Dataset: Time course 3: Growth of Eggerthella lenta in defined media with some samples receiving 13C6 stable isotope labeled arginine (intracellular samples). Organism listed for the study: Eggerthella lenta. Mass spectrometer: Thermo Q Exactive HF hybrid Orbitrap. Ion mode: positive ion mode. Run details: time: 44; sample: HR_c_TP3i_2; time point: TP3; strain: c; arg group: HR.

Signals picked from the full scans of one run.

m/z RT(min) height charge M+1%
183.985 1.63 2.0e5 - -
300.897 1.63 1.8e5 - -
177.112 1.63 9.4e4 - -
133.927 1.63 6.4e4 - -
404.816 1.63 5.5e4 - -
241.228 1.63 5.4e4 - -
182.022 1.63 4.9e4 - -
167.090 1.63 4.6e4 - -
187.017 1.63 4.5e4 - -
290.887 1.63 4.3e4 - -
141.953 1.64 3.3e5 - -
182.976 1.64 3.2e5 - -
198.177 1.64 2.7e5 - -
214.070 1.64 2.7e5 - -
144.976 1.64 1.6e5 - -
169.977 1.64 1.4e5 - -
304.892 1.64 1.4e5 - -
110.060 1.64 1.3e5 - -
318.908 1.64 9.2e4 - -
108.518 1.64 8.3e4 - -
214.051 1.64 6.1e4 - -
141.945 1.64 5.8e4 - -
184.097 1.65 5.4e5 1 13
212.149 1.65 4.9e5 1 9
206.995 1.65 3.1e5 - -
89.060 1.65 3.0e5 - -
133.086 1.65 2.0e5 - -
226.012 1.65 1.6e5 - -
89.071 1.65 1.5e5 - -
360.363 1.65 1.0e5 - -
214.060 1.65 1.0e5 - -
328.893 1.65 9.8e4 - -
221.994 1.65 8.2e4 - -
171.186 1.65 6.1e4 - -
290.913 1.65 5.2e4 - -
277.860 1.65 4.9e4 - -
270.316 1.66 5.4e5 - -
214.112 1.66 2.8e5 - -
174.055 1.66 7.1e4 - -
76.039 1.66 6.6e4 - -
258.886 1.66 4.9e4 - -
332.332 1.67 5.3e5 1 22
214.063 1.67 1.6e5 - -
234.115 1.67 7.4e4 - -
233.122 1.67 6.6e4 - -
93.074 1.67 5.9e4 - -
168.123 1.68 6.4e5 - -
213.213 1.68 1.8e5 - -
214.057 1.68 1.2e5 - -
173.079 1.68 9.3e4 - -
90.507 1.68 7.8e4 - -
236.213 1.68 7.5e4 - -
159.149 1.68 7.4e4 - -
214.126 1.68 6.0e4 - -
313.906 1.68 4.6e4 - -
161.973 1.68 4.5e4 - -
196.155 1.69 6.2e5 - -
284.207 1.69 2.4e5 - -
200.128 1.69 1.1e5 - -
215.105 1.69 1.0e5 - -
152.071 1.69 7.8e4 - -
520.333 1.69 7.3e4 - -
128.963 1.69 4.7e4 - -
651.680 1.69 4.7e4 - -
312.363 1.70 1.0e5 - -
197.168 1.70 8.3e4 - -
218.154 1.70 7.6e4 - -
313.144 1.70 4.9e4 - -
123.055 1.71 2.4e5 - -
124.076 1.71 1.5e5 - -
261.980 1.71 1.3e5 - -
141.484 1.71 4.2e4 - -
121.039 1.72 2.4e5 - -
232.191 1.72 1.0e5 - -
141.927 1.72 1.0e5 - -
214.109 1.73 3.1e5 - -
214.034 1.73 3.1e5 - -
74.085 1.73 1.1e5 - -
157.170 1.73 8.3e4 - -
77.999 1.73 7.1e4 - -
84.044 1.73 5.0e4 - -
208.170 1.73 4.8e4 - -
332.316 1.74 3.8e5 - -
284.332 1.74 3.3e5 - -
183.001 1.74 8.6e4 - -
73.084 1.74 7.2e4 - -
99.092 1.74 6.6e4 - -
173.128 1.74 6.0e4 - -
145.097 1.74 5.1e4 - -
127.123 1.74 4.9e4 - -
355.877 1.74 4.6e4 - -
127.098 1.74 4.2e4 - -
410.803 1.74 4.0e4 - -
156.102 1.75 4.2e5 - -
128.107 1.75 1.4e5 - -
354.932 1.75 1.4e5 - -
215.105 1.75 1.1e5 - -
328.233 1.75 9.2e4 - -
97.076 1.75 7.8e4 - -
248.863 1.75 7.0e4 - -
437.815 1.75 5.8e4 - -
174.113 1.75 2.1e5 - -
219.170 1.75 7.7e4 - -
331.916 1.75 6.6e4 - -
137.108 1.75 5.0e4 - -
564.359 1.75 5.0e4 - -
283.175 1.76 5.2e5 - -
241.999 1.76 1.5e5 - -
299.306 1.76 9.4e4 - -
117.960 1.76 5.6e4 - -
187.981 1.76 4.8e4 - -
114.935 1.76 3.9e4 - -
93.045 1.77 2.6e5 - -
146.060 1.78 6.2e5 1 12
301.205 1.78 2.9e5 - -
243.997 1.78 9.0e4 - -
186.168 1.78 5.3e4 - -
96.961 1.79 1.9e5 - -
99.014 1.79 1.0e5 - -
214.129 1.79 7.3e4 - -
276.897 1.79 6.4e4 - -
337.121 1.79 5.4e4 - -
105.070 1.79 5.4e4 - -
181.015 1.79 4.3e4 - -
140.951 1.79 4.2e4 - -
100.932 1.80 3.3e5 - -
196.180 1.80 2.1e5 - -
329.316 1.80 1.9e5 - -
248.128 1.80 8.6e4 - -
298.134 1.80 6.9e4 - -
91.054 1.80 6.0e4 - -
219.048 1.80 5.0e4 - -
159.113 1.81 2.8e5 - -
158.165 1.81 2.8e5 - -
182.978 1.81 2.1e5 - -
228.232 1.81 5.0e4 - -
327.202 1.82 7.4e4 - -
98.097 1.83 6.9e5 - -
74.085 1.83 1.1e5 - -
99.969 1.83 8.3e4 - -
313.144 1.83 6.6e4 - -
401.262 1.83 5.4e4 - -
143.118 1.83 4.5e4 - -
221.011 1.84 8.8e4 - -
130.050 1.84 5.1e4 - -
258.886 1.84 5.0e4 - -
181.170 1.84 4.9e4 - -
194.118 1.85 5.2e4 - -
158.081 1.85 4.3e4 - -
214.054 1.86 5.8e4 - -
99.014 1.87 8.3e4 - -
108.518 1.87 7.9e4 - -
209.946 1.87 4.9e4 - -
258.279 1.88 1.5e5 - -
309.895 1.88 6.3e4 - -
388.254 1.89 5.7e5 1 19
183.985 1.89 1.3e5 - -
215.105 1.89 1.1e5 - -
200.237 1.89 9.7e4 - -
214.123 1.89 8.1e4 - -
136.076 1.89 5.6e4 - -
242.176 1.89 5.5e4 - -
379.249 1.89 5.4e4 - -
133.927 1.89 4.6e4 - -
161.973 1.89 4.5e4 - -
184.540 1.89 4.5e4 - -
196.159 1.90 2.4e5 - -
139.999 1.90 1.5e5 - -
245.267 1.90 1.4e5 - -
183.004 1.90 6.2e4 - -
119.975 1.90 5.8e4 - -
196.152 1.90 5.6e4 - -
107.073 1.90 5.2e4 - -
183.962 1.90 5.0e4 - -
170.129 1.90 4.9e4 - -
194.173 1.90 4.7e4 - -
394.353 1.90 4.5e4 - -
77.039 1.90 6.2e5 - -
141.953 1.90 2.8e5 - -
198.177 1.90 2.5e5 - -
233.122 1.90 6.2e4 - -
117.110 1.90 4.3e4 - -
293.883 1.90 4.2e4 - -
214.062 1.91 1.3e5 - -
214.119 1.91 7.5e4 - -
432.281 1.92 3.1e5 1 23
87.004 1.92 7.3e4 - -
330.320 1.92 5.4e4 - -
197.168 1.93 8.0e4 - -
234.115 1.93 5.6e4 - -
200.074 1.93 5.0e4 - -
214.145 1.94 2.7e5 - -
141.952 1.94 2.6e5 - -
341.098 1.94 9.1e4 - -
117.074 1.94 6.7e4 - -
333.319 1.94 6.5e4 - -
130.098 1.94 6.2e4 - -
99.055 1.94 5.4e4 - -
156.138 1.94 5.2e4 - -
208.170 1.94 4.7e4 - -
230.248 1.95 5.8e5 - -
182.978 1.95 1.9e5 - -
196.154 1.95 9.2e4 - -
208.154 1.95 5.8e4 - -
187.144 1.95 5.8e4 - -
214.070 1.96 3.0e5 - -
141.953 1.96 2.9e5 - -
400.379 1.96 6.5e4 - -
141.971 1.96 5.8e4 - -
160.097 1.97 5.3e4 - -
338.342 1.97 5.2e4 - -
84.044 1.97 4.8e4 - -
215.035 1.97 4.2e4 - -
214.112 1.98 2.4e5 - -
476.307 1.98 2.1e5 - -
227.175 1.98 1.8e5 - -
108.518 1.98 6.3e4 - -
109.022 1.98 6.1e4 - -
196.122 1.98 5.9e4 - -
117.960 1.98 5.1e4 - -
370.368 1.99 5.8e4 - -
182.969 2.00 7.8e4 - -
213.208 2.00 4.8e4 - -
372.348 2.02 1.1e5 - -
169.076 2.02 6.9e4 - -
330.300 2.02 5.0e4 - -
111.055 2.02 4.7e4 - -
186.168 2.02 4.5e4 - -
196.180 2.02 2.3e5 - -
214.067 2.02 1.7e5 - -
228.008 2.02 6.1e4 - -
214.977 2.02 5.6e4 - -
181.170 2.02 4.4e4 - -
99.969 2.04 6.5e4 - -
242.011 2.04 5.2e4 - -
232.137 2.05 4.2e5 - -
404.816 2.05 1.5e5 - -
196.156 2.05 9.6e4 - -
197.168 2.05 9.1e4 - -
217.098 2.05 6.7e4 - -
256.300 2.05 5.3e4 - -
127.123 2.05 4.8e4 - -
297.917 2.05 1.4e5 - -
520.333 2.05 1.3e5 - -
219.048 2.05 4.7e4 - -
343.212 2.05 4.6e4 - -
145.105 2.05 4.4e4 - -
91.054 2.05 3.9e4 - -
183.985 2.06 1.5e5 - -
215.105 2.06 1.0e5 - -
156.954 2.06 9.7e4 - -
302.305 2.06 7.0e4 - -
117.960 2.06 5.9e4 - -
215.035 2.06 4.4e4 - -
139.967 2.06 4.3e4 - -
179.064 2.06 4.2e4 - -
214.109 2.07 3.1e5 - -
276.897 2.07 2.2e5 - -
363.790 2.07 7.9e4 - -
99.092 2.07 4.0e4 - -
60.045 2.08 5.2e5 - -
203.971 2.08 2.2e5 - -
160.949 2.08 1.2e5 - -
153.983 2.08 1.1e5 - -
233.140 2.08 7.1e4 - -
210.186 2.08 6.1e4 - -
298.916 2.08 5.9e4 - -
237.232 2.08 5.3e4 - -
139.993 2.08 4.2e4 - -
362.896 2.08 4.1e4 - -
199.001 2.08 4.0e4 - -
181.134 2.08 3.9e4 - -
130.967 2.09 4.5e5 - -
176.960 2.09 3.9e5 - -
197.980 2.09 3.5e5 - -
316.903 2.09 2.9e5 - -
258.886 2.09 2.5e5 - -
241.002 2.09 2.1e5 - -
183.150 2.09 2.0e5 - -
275.876 2.09 1.4e5 - -
198.979 2.09 1.3e5 - -
144.976 2.09 1.2e5 - -
169.977 2.09 1.2e5 - -
99.014 2.09 7.8e4 - -
196.119 2.09 7.0e4 - -
76.039 2.09 6.1e4 - -
98.014 2.09 5.1e4 - -
234.115 2.09 5.0e4 - -
205.969 2.09 4.2e4 - -
302.269 2.13 1.6e5 - -
214.123 2.13 1.0e5 - -
127.087 2.13 9.6e4 - -
214.058 2.13 9.1e4 - -
285.290 2.13 5.0e4 - -
509.721 2.13 4.4e4 - -
184.540 2.13 4.3e4 - -
208.181 2.14 3.0e5 - -
86.060 2.14 2.6e5 - -
85.076 2.14 2.5e5 - -
305.288 2.14 2.2e5 - -
286.212 2.14 1.9e5 - -
170.096 2.14 1.0e5 - -
148.097 2.14 9.3e4 - -
182.998 2.14 9.3e4 - -
215.109 2.14 6.8e4 - -
309.895 2.14 5.7e4 - -
73.065 2.14 5.3e4 - -
117.110 2.14 5.1e4 - -
141.102 2.14 4.8e4 - -
177.980 2.14 4.0e4 - -
134.081 2.15 1.8e5 - -
214.119 2.15 1.1e5 - -
100.510 2.15 1.1e5 - -
106.086 2.15 9.4e4 - -
99.014 2.15 7.5e4 - -
564.359 2.15 7.0e4 - -
400.343 2.15 6.8e4 - -
197.169 2.15 6.6e4 - -
434.822 2.15 5.2e4 - -
228.232 2.15 5.2e4 - -
218.091 2.15 5.0e4 - -
402.358 2.15 4.9e4 - -
369.384 2.16 9.9e4 - -
438.379 2.16 4.0e4 - -
196.220 2.17 7.9e4 - -
99.948 2.17 4.8e4 - -
274.274 2.18 1.8e5 - -
196.153 2.18 7.0e4 - -
341.244 2.18 5.7e4 - -
286.274 2.18 5.3e4 - -
407.824 2.18 5.1e4 - -
193.105 2.18 4.9e4 - -
180.150 2.20 8.5e4 - -
154.134 2.20 6.4e4 - -
431.824 2.20 6.0e4 - -
449.814 2.20 5.6e4 - -
277.860 2.20 5.4e4 - -
133.927 2.20 5.3e4 - -
221.994 2.20 5.3e4 - -
178.991 2.20 5.0e4 - -
104.959 2.20 4.1e4 - -
99.092 2.20 4.0e4 - -
173.128 2.20 4.0e4 - -
214.150 2.21 2.6e5 - -
96.961 2.21 1.5e5 - -
131.118 2.21 1.4e5 - -
213.213 2.21 1.2e5 - -
200.192 2.21 1.1e5 - -
144.976 2.21 1.0e5 - -
197.167 2.21 8.9e4 - -
435.820 2.21 6.9e4 - -
313.144 2.21 5.8e4 - -
198.194 2.21 5.4e4 - -
219.048 2.21 4.8e4 - -
608.385 2.21 4.3e4 - -
74.098 2.22 4.2e5 - -
196.180 2.22 2.4e5 - -
215.105 2.22 1.1e5 - -
124.076 2.22 1.1e5 - -
198.196 2.22 9.8e4 - -
218.122 2.22 9.3e4 - -
99.969 2.22 7.1e4 - -
200.237 2.22 6.9e4 - -
146.987 2.22 6.0e4 - -
355.877 2.22 5.0e4 - -
80.050 2.22 4.8e4 - -
338.342 2.22 4.5e4 - -
214.032 2.23 3.1e5 1 14
182.976 2.23 1.9e5 - -
141.927 2.23 8.7e4 - -
144.977 2.23 8.4e4 - -
182.941 2.23 8.3e4 - -
170.129 2.23 5.2e4 - -
241.228 2.23 5.1e4 - -
130.050 2.23 4.9e4 - -
177.980 2.23 4.8e4 - -
214.070 2.24 3.1e5 - -
198.177 2.24 3.0e5 - -
182.970 2.24 7.8e4 - -
248.863 2.24 5.7e4 - -
228.008 2.24 5.0e4 - -
106.050 2.24 4.0e4 - -
316.321 2.25 1.9e5 1 27
154.123 2.25 6.8e4 - -
183.032 2.25 5.8e4 - -
214.147 2.26 2.9e5 - -
182.976 2.26 2.3e5 - -
141.990 2.26 8.3e4 - -
110.522 2.26 5.4e4 - -
464.723 2.27 6.1e4 - -
214.976 2.28 6.1e4 - -
366.798 2.29 5.8e4 - -
357.824 2.29 5.2e4 - -
345.036 2.29 4.8e4 - -
117.110 2.29 4.0e4 - -
214.035 2.30 1.5e5 - -
74.109 2.30 8.5e4 - -
77.999 2.31 4.7e4 - -
102.055 2.32 8.2e4 - -
405.824 2.32 6.7e4 - -
